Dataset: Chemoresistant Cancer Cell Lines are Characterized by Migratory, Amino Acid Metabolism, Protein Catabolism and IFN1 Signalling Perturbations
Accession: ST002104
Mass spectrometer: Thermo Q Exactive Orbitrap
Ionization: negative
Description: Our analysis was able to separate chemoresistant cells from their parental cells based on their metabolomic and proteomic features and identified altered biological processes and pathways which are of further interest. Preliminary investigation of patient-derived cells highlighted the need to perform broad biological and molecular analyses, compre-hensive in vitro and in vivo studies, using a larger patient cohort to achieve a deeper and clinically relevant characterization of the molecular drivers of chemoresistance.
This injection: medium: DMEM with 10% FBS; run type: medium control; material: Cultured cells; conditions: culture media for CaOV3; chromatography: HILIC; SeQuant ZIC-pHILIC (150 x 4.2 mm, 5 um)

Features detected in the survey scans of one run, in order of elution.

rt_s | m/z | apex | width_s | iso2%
720 | 159.0659 | 2.6e5 | 9 | -
720 | 173.0815 | 2.1e5 | 21 | -
720 | 136.9278 | 1.8e5 | 33 | -
721 | 179.0557 | 7.2e5 | 16 | -
721 | 206.0463 | 2.5e5 | 50 | -
721 | 277.9322 | 2.5e5 | 17 | -
721 | 279.9292 | 2.4e5 | 15 | -
721 | 453.3342 | 1.9e5 | 51 | -
722 | 205.8058 | 2.1e5 | 14 | -
722 | 253.9982 | 2.1e5 | 22 | -
723 | 217.9650 | 2.9e5 | 16 | -
723 | 189.0765 | 2.5e5 | 16 | -
723 | 203.8083 | 1.8e5 | 9 | -
724 | 237.1238 | 2.0e5 | 37 | -
724 | 123.8969 | 1.8e5 | 42 | -
725 | 587.2005 | 1.2e6 | 36 | -
725 | 313.8659 | 4.7e5 | 12 | -
725 | 222.8036 | 2.1e5 | 46 | -
726 | 302.9020 | 7.0e5 | 12 | -
726 | 304.9000 | 6.3e5 | 15 | -
726 | 149.0452 | 5.5e5 | 14 | -
726 | 171.0659 | 3.8e5 | 34 | -
726 | 210.9906 | 3.0e5 | 11 | -
726 | 198.0016 | 2.8e5 | 16 | -
726 | 315.8631 | 2.4e5 | 15 | -
726 | 813.3684 | 2.4e5 | 6 | -
726 | 269.7451 | 2.3e5 | 18 | -
726 | 184.0612 | 1.9e5 | 28 | -
726 | 235.9959 | 1.7e5 | 6 | -
727 | 740.4939 | 1.5e6 | 35 | -
727 | 452.3313 | 1.1e6 | 42 | -
727 | 677.4948 | 9.1e5 | 41 | -
727 | 196.0037 | 5.1e5 | 16 | -
727 | 132.8636 | 3.0e5 | 9 | -
727 | 172.9575 | 2.8e5 | 16 | -
727 | 311.8680 | 2.5e5 | 16 | -
727 | 238.1080 | 2.3e5 | 32 | -
727 | 203.8678 | 2.2e5 | 4 | -
727 | 395.8304 | 1.8e5 | 15 | -
728 | 213.9697 | 1.9e6 | 16 | 72
728 | 585.2029 | 1.1e6 | 37 | -
728 | 295.0723 | 8.3e5 | 16 | -
728 | 192.0875 | 6.7e5 | 9 | -
728 | 589.1986 | 4.5e5 | 36 | -
728 | 393.8326 | 3.6e5 | 14 | -
728 | 306.8980 | 3.0e5 | 14 | -
728 | 205.8676 | 2.9e5 | 7 | -
728 | 139.0068 | 2.5e5 | 36 | -
728 | 391.8350 | 2.1e5 | 14 | -
728 | 228.2044 | 1.8e5 | 95 | -
728 | 140.0715 | 1.7e5 | 19 | -
729 | 233.0773 | 2.0e5 | 10 | -
729 | 197.9924 | 3.7e5 | 16 | -
729 | 277.0859 | 2.0e5 | 9 | -
729 | 212.9887 | 1.8e5 | 7 | -
730 | 195.9955 | 6.7e5 | 16 | -
730 | 490.5954 | 3.2e5 | 49 | -
730 | 199.9912 | 2.9e5 | 14 | -
730 | 255.1323 | 2.8e5 | 19 | -
730 | 299.7629 | 2.4e5 | 17 | -
730 | 130.0921 | 1.9e5 | 13 | -
730 | 225.1490 | 1.7e5 | 42 | -
731 | 371.2179 | 1.7e6 | 37 | -
731 | 226.1640 | 7.1e5 | 50 | -
731 | 297.0703 | 4.1e5 | 15 | -
731 | 338.7140 | 2.0e5 | 21 | -
731 | 487.3050 | 1.9e5 | 17 | -
731 | 166.9571 | 1.8e5 | 58 | -
732 | 410.0417 | 2.1e5 | 9 | -
733 | 105.0191 | 7.9e5 | 11 | -
733 | 205.8162 | 2.8e5 | 67 | -
734 | 203.0180 | 3.3e5 | 15 | -
735 | 204.0164 | 2.6e5 | 16 | -
735 | 314.6939 | 2.0e5 | 6 | -
735 | 293.0560 | 1.9e5 | 5 | -
735 | 312.6997 | 1.9e5 | 15 | -
736 | 407.0433 | 7.8e5 | 15 | -
736 | 411.0390 | 3.8e5 | 12 | -
736 | 129.0191 | 2.2e5 | 13 | -
736 | 123.8974 | 1.8e5 | 44 | -
736 | 301.7321 | 1.8e5 | 18 | -
736 | 126.0557 | 1.7e5 | 5 | -
737 | 170.9966 | 7.5e5 | 20 | -
737 | 203.8141 | 3.3e5 | 15 | -
737 | 494.5915 | 2.4e5 | 47 | -
737 | 194.8768 | 1.8e5 | 24 | -
737 | 113.0242 | 1.7e5 | 61 | -
739 | 409.0397 | 5.6e5 | 14 | -
740 | 168.0775 | 1.8e5 | 17 | -
740 | 177.0401 | 2.2e5 | 15 | -
741 | 193.9796 | 4.0e5 | 19 | -
741 | 866.3523 | 2.1e5 | 7 | -
742 | 305.8690 | 2.5e5 | 15 | -
742 | 309.8516 | 2.1e5 | 12 | -
743 | 253.0857 | 6.0e5 | 15 | -
743 | 193.9879 | 5.3e5 | 14 | -
743 | 311.8502 | 4.5e5 | 15 | -
743 | 205.8653 | 3.8e5 | 12 | -
743 | 203.8677 | 3.1e5 | 16 | -
743 | 195.9861 | 2.5e5 | 15 | -
743 | 188.0236 | 2.0e5 | 9 | -
743 | 134.8825 | 1.8e5 | 6 | -
744 | 213.9518 | 1.4e6 | 14 | -
745 | 120.0696 | 8.7e5 | 12 | -
745 | 300.8867 | 7.0e5 | 15 | -
745 | 215.9492 | 3.0e5 | 14 | -
745 | 391.8168 | 2.9e5 | 15 | -
745 | 291.0413 | 2.1e5 | 15 | -
745 | 260.0126 | 1.7e5 | 6 | -
746 | 211.9541 | 1.9e6 | 15 | -
746 | 302.8848 | 8.6e5 | 14 | -
746 | 122.9755 | 3.5e5 | 15 | -
746 | 304.8822 | 3.4e5 | 14 | -
746 | 307.8667 | 2.8e5 | 18 | -
746 | 154.0483 | 2.3e5 | 14 | -
746 | 389.8192 | 2.1e5 | 15 | -
746 | 223.8095 | 1.9e5 | 8 | -
746 | 566.3905 | 1.8e5 | 16 | -
748 | 132.0299 | 3.2e5 | 14 | -
748 | 313.8478 | 2.8e5 | 13 | -
748 | 300.0388 | 2.3e5 | 12 | -
748 | 307.7606 | 1.8e5 | 64 | -
749 | 192.0874 | 6.9e5 | 15 | -
749 | 195.9766 | 2.5e5 | 19 | -
749 | 289.9858 | 2.4e5 | 7 | -
749 | 276.9538 | 2.1e5 | 15 | -
750 | 586.2061 | 3.4e5 | 16 | -
750 | 140.9861 | 2.1e5 | 20 | -
751 | 156.0776 | 2.6e5 | 11 | -
754 | 242.9487 | 1.0e6 | 10 | -
754 | 199.0833 | 3.2e5 | 14 | -
754 | 196.8316 | 3.0e5 | 14 | -
754 | 184.9676 | 2.0e5 | 50 | -
754 | 338.6521 | 2.0e5 | 20 | -
755 | 530.4533 | 1.0e6 | 11 | -
755 | 244.9461 | 5.9e5 | 11 | -
755 | 534.4485 | 3.2e5 | 10 | -
755 | 246.9437 | 2.5e5 | 9 | -
755 | 122.9673 | 2.0e5 | 12 | -
755 | 597.3863 | 1.9e5 | 15 | -
756 | 101.0605 | 3.0e5 | 14 | -
756 | 165.0190 | 1.9e5 | 22 | -
757 | 231.1094 | 5.1e5 | 14 | -
757 | 314.6941 | 5.1e5 | 8 | -
757 | 432.5551 | 3.6e5 | 10 | -
757 | 173.0816 | 2.0e5 | 15 | -
757 | 145.0596 | 1.9e5 | 5 | -
757 | 188.9389 | 1.8e5 | 15 | -
757 | 342.8440 | 1.7e5 | 7 | -
758 | 149.0452 | 5.9e5 | 16 | -
758 | 310.6980 | 3.2e5 | 7 | -
758 | 434.5533 | 2.0e5 | 15 | -
759 | 234.9256 | 1.1e6 | 11 | -
759 | 528.4559 | 7.5e5 | 9 | -
759 | 532.4507 | 6.5e5 | 10 | -
759 | 312.6962 | 4.8e5 | 13 | -
759 | 526.4585 | 4.1e5 | 12 | -
759 | 203.8141 | 3.1e5 | 34 | -
759 | 316.6915 | 2.7e5 | 11 | -
759 | 276.7131 | 2.4e5 | 16 | -
759 | 428.5597 | 2.2e5 | 15 | -
759 | 245.1138 | 2.1e5 | 12 | -
760 | 232.9279 | 1.7e6 | 12 | -
760 | 236.9230 | 2.8e5 | 10 | -
760 | 259.7824 | 2.3e5 | 18 | -
760 | 257.7848 | 1.9e5 | 9 | -
760 | 297.0217 | 2.2e5 | 21 | -
761 | 587.3656 | 2.7e5 | 9 | -
764 | 222.0978 | 3.2e5 | 15 | -
764 | 203.8026 | 1.7e5 | 15 | -
765 | 342.1192 | 5.0e5 | 11 | -
765 | 259.9901 | 3.4e5 | 23 | -
767 | 281.9803 | 2.3e5 | 17 | -
767 | 185.1053 | 2.0e5 | 25 | -
768 | 294.0873 | 1.9e5 | 5 | -
769 | 405.1037 | 4.5e5 | 18 | -
769 | 399.0948 | 2.1e5 | 11 | -
769 | 278.9680 | 2.0e5 | 12 | -
770 | 290.0877 | 1.6e6 | 15 | -
770 | 190.0936 | 1.5e6 | 16 | -
770 | 423.0610 | 9.8e5 | 14 | -
770 | 361.1398 | 6.2e5 | 11 | -
770 | 332.1345 | 6.1e5 | 12 | -
770 | 175.0608 | 5.9e5 | 32 | -
770 | 487.3050 | 5.7e5 | 17 | -
770 | 295.0834 | 5.3e5 | 10 | -
770 | 241.9881 | 5.0e5 | 26 | -
770 | 168.0775 | 4.1e5 | 15 | -
770 | 586.1766 | 2.7e5 | 14 | -
770 | 163.0397 | 2.6e5 | 11 | -
770 | 265.0733 | 2.4e5 | 6 | -
770 | 393.1494 | 2.3e5 | 15 | -
770 | 122.9755 | 2.2e5 | 19 | -
770 | 105.0191 | 1.4e6 | 13 | -
770 | 326.0912 | 3.2e5 | 13 | -
770 | 445.0428 | 3.1e5 | 16 | -
770 | 280.1033 | 2.6e5 | 28 | -
770 | 626.1159 | 2.3e5 | 14 | -
770 | 354.0314 | 2.3e5 | 13 | -
770 | 713.4717 | 2.3e5 | 5 | -
